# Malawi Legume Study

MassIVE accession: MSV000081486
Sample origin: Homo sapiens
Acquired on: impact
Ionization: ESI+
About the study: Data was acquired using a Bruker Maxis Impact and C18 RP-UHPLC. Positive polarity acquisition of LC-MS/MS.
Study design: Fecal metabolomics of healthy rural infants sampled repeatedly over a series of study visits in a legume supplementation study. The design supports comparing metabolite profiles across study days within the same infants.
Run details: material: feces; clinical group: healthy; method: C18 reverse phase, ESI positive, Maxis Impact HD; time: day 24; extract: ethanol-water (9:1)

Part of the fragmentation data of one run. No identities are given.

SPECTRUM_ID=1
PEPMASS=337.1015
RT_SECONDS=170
[129.0430] 0.076
[133.0667] 0.114
[189.1408] 0.076
[193.9608] 0.079
[237.0163] 0.079
[302.1201] 0.095
[318.0913] 0.087
[320.0771] 0.098
[328.9339] 0.106
[337.1029] 1.000

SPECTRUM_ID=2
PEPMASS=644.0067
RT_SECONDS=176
[180.1057] 0.095
[256.9749] 0.092
[273.0298] 0.104
[294.1816] 0.098
[324.9192] 0.101
[401.4892] 0.110
[557.2142] 0.101
[592.6519] 0.098
[599.2618] 0.104
[644.0070] 1.000

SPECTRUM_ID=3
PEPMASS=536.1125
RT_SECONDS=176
[135.0435] 0.215
[163.0398] 1.000
[164.0431] 0.190
[213.1593] 0.145
[331.2242] 0.109
[377.0816] 0.187
[378.0872] 0.134
[449.9744] 0.137
[467.1448] 0.112
[521.1020] 0.115

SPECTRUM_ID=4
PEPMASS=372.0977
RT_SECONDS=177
[117.0343] 0.131
[135.0311] 0.102
[139.0061] 0.087
[161.1328] 0.082
[163.0405] 1.000
[164.0397] 0.104
[188.1318] 0.077
[245.0694] 0.159
[263.0825] 0.233
[328.9947] 0.084

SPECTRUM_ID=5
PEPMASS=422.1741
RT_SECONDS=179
[122.0613] 0.186
[150.9988] 0.101
[179.0960] 0.161
[180.1006] 0.397
[285.1276] 0.101
[290.9421] 0.101
[301.1545] 1.000
[302.1578] 0.508
[303.1569] 0.114
[412.0302] 0.107

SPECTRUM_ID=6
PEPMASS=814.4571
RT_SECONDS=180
[161.1304] 0.138
[255.2145] 0.155
[575.3603] 0.237
[592.3324] 0.111
[592.3832] 0.259
[639.6212] 0.092
[754.4327] 0.387
[755.4412] 0.349
[756.4108] 0.099
[814.4630] 1.000

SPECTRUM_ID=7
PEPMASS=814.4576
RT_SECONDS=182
[162.1295] 0.108
[435.2820] 0.131
[435.9930] 0.115
[574.3754] 0.207
[622.0300] 0.111
[685.5732] 0.115
[701.4726] 0.131
[754.4376] 0.266
[755.4241] 0.275
[814.4633] 1.000

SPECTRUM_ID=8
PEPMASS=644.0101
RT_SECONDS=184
[163.0442] 0.132
[314.9190] 0.095
[419.1970] 0.077
[449.0199] 0.080
[459.9088] 0.080
[503.2464] 0.080
[508.3181] 0.080
[510.0935] 0.095
[583.0543] 0.077
[644.0117] 1.000

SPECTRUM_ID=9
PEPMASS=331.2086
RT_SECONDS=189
[149.0606] 0.084
[160.0061] 0.076
[163.0397] 0.118
[221.0977] 0.072
[273.9703] 0.078
[282.0960] 0.072
[288.8933] 0.067
[303.1384] 0.074
[329.1944] 0.099
[331.2087] 1.000

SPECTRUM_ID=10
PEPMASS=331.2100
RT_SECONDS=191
[81.0444] 0.059
[133.0248] 0.058
[149.0591] 0.106
[191.1056] 0.065
[210.1191] 0.054
[221.0038] 0.080
[250.9488] 0.061
[262.9456] 0.054
[329.1854] 0.225
[331.2093] 1.000

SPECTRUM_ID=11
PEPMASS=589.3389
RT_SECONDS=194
[133.0859] 0.088
[140.0631] 0.080
[217.0712] 0.083
[343.1642] 1.000
[375.0287] 0.112
[401.4570] 0.080
[417.0415] 0.083
[445.5231] 0.107
[484.1435] 0.107
[587.2966] 0.130

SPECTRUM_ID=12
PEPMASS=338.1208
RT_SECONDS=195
[97.0235] 0.705
[147.0870] 0.932
[178.0870] 1.000
[241.0130] 0.864
[243.9226] 0.841
[263.1357] 0.728
[277.0201] 0.841
[313.1984] 0.728
[313.9965] 0.750
[325.0618] 0.819

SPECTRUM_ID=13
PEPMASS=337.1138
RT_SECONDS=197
[115.0858] 0.943
[138.0926] 0.800
[174.0274] 0.800
[187.0663] 0.743
[214.9180] 0.829
[219.1394] 0.743
[257.1357] 0.743
[259.0929] 0.800
[276.1346] 1.000
[283.1472] 1.000

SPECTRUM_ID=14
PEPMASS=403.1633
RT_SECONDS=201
[133.9777] 0.064
[189.0719] 0.068
[195.0236] 0.079
[242.9454] 0.064
[362.9136] 0.068
[368.0031] 0.085
[382.0359] 0.079
[382.9868] 0.070
[390.0253] 0.064
[403.1638] 1.000

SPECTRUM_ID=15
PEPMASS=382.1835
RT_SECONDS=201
[119.0467] 0.138
[147.0433] 1.000
[235.1461] 0.918
[236.1458] 0.115
[261.1239] 0.161
[279.8191] 0.115
[300.8978] 0.082
[301.1001] 0.082
[331.2113] 0.118
[382.1873] 0.123

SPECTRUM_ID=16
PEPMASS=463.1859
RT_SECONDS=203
[139.0757] 0.076
[173.1379] 0.076
[211.0127] 0.074
[310.7274] 0.081
[360.0671] 0.076
[383.1390] 0.076
[446.1430] 0.087
[446.2150] 0.078
[448.1826] 0.083
[463.1832] 1.000

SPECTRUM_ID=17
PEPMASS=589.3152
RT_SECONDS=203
[145.1048] 0.080
[164.0692] 0.099
[343.1664] 1.000
[344.1696] 0.113
[400.4388] 0.166
[408.9270] 0.087
[452.7715] 0.077
[465.2286] 0.133
[497.6653] 0.096
[587.2988] 0.082

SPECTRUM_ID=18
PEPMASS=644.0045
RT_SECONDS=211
[137.0567] 0.071
[137.0817] 0.067
[233.1499] 0.082
[383.1845] 0.067
[473.0868] 0.060
[516.7499] 0.089
[547.9908] 0.064
[641.0092] 0.102
[642.3784] 0.080
[644.0121] 1.000

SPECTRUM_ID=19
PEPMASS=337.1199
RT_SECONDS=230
[119.0163] 0.482
[131.0831] 1.000
[146.9925] 0.385
[155.1160] 0.385
[222.0267] 0.398
[246.0119] 0.385
[259.0262] 0.385
[315.6563] 0.385
[335.0225] 0.446
[335.1803] 0.398

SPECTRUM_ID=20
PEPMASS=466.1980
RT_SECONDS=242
[197.1048] 0.137
[213.1618] 0.140
[285.1262] 0.157
[371.1369] 0.127
[388.1686] 0.123
[397.3102] 0.143
[406.1669] 0.200
[407.1814] 0.137
[448.1841] 0.147
[466.1968] 1.000

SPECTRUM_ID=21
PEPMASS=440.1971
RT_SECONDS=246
[138.0315] 0.046
[145.0290] 0.268
[151.0766] 0.051
[177.0545] 1.000
[178.0603] 0.093
[237.0872] 0.051
[292.1444] 0.050
[307.0983] 0.143
[325.1042] 0.142
[351.0964] 0.056

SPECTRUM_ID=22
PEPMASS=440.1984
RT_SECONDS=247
[145.0276] 0.252
[177.0536] 1.000
[183.0760] 0.093
[222.0691] 0.071
[291.1354] 0.159
[292.0761] 0.073
[292.1986] 0.071
[307.0993] 0.099
[325.1021] 0.141
[351.0854] 0.073

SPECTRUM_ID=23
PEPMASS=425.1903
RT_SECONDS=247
[95.0468] 0.195
[119.0436] 0.148
[145.0282] 0.537
[147.0429] 0.862
[177.0541] 1.000
[178.0575] 0.151
[308.0544] 0.151
[325.1025] 0.158
[328.8833] 0.124
[422.1549] 0.205

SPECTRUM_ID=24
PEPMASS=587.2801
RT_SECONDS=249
[331.1660] 0.216
[343.1696] 1.000
[344.1763] 0.486
[373.2676] 0.264
[404.1911] 0.327
[462.2049] 0.898
[463.2090] 0.744
[464.2191] 0.611
[585.2806] 0.446
[587.2871] 0.705

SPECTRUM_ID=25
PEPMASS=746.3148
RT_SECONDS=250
[202.1096] 0.101
[225.1093] 0.128
[226.1089] 0.104
[255.1203] 0.171
[255.1816] 0.110
[297.1234] 0.698
[298.1165] 0.137
[583.2536] 1.000
[584.2571] 0.445
[746.3196] 0.399

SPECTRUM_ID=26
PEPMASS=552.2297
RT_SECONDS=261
[163.1476] 0.182
[177.0571] 0.215
[395.2263] 0.410
[413.2334] 0.378
[414.2395] 0.195
[431.2461] 0.320
[493.1883] 0.453
[511.1993] 0.509
[529.2150] 1.000
[530.2223] 0.268

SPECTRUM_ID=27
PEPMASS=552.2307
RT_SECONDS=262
[395.2265] 0.422
[413.2399] 0.809
[414.2438] 0.227
[431.2461] 0.315
[493.1929] 0.118
[511.2021] 0.291
[512.2080] 0.124
[529.2173] 1.000
[530.2176] 0.415
[531.2137] 0.255

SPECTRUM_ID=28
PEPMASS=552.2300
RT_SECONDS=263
[395.2290] 0.216
[413.2351] 0.448
[414.2436] 0.148
[431.2472] 0.307
[493.1931] 0.126
[494.1919] 0.118
[511.2020] 0.322
[512.2181] 0.170
[529.2161] 1.000
[530.2202] 0.222

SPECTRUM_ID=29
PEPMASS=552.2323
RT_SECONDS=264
[395.2263] 0.141
[413.2363] 0.459
[414.2335] 0.135
[431.2460] 0.186
[493.1940] 0.191
[494.2019] 0.086
[511.2127] 0.166
[529.2134] 1.000
[530.2144] 0.304
[531.2198] 0.112

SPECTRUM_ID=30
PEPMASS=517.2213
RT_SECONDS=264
[142.9385] 1.000
[162.1127] 0.119
[255.9890] 0.073
[265.2079] 0.069
[410.0761] 0.067
[463.1063] 0.074
[465.1628] 0.061
[475.5291] 0.061
[490.0567] 0.076
[517.2235] 0.953
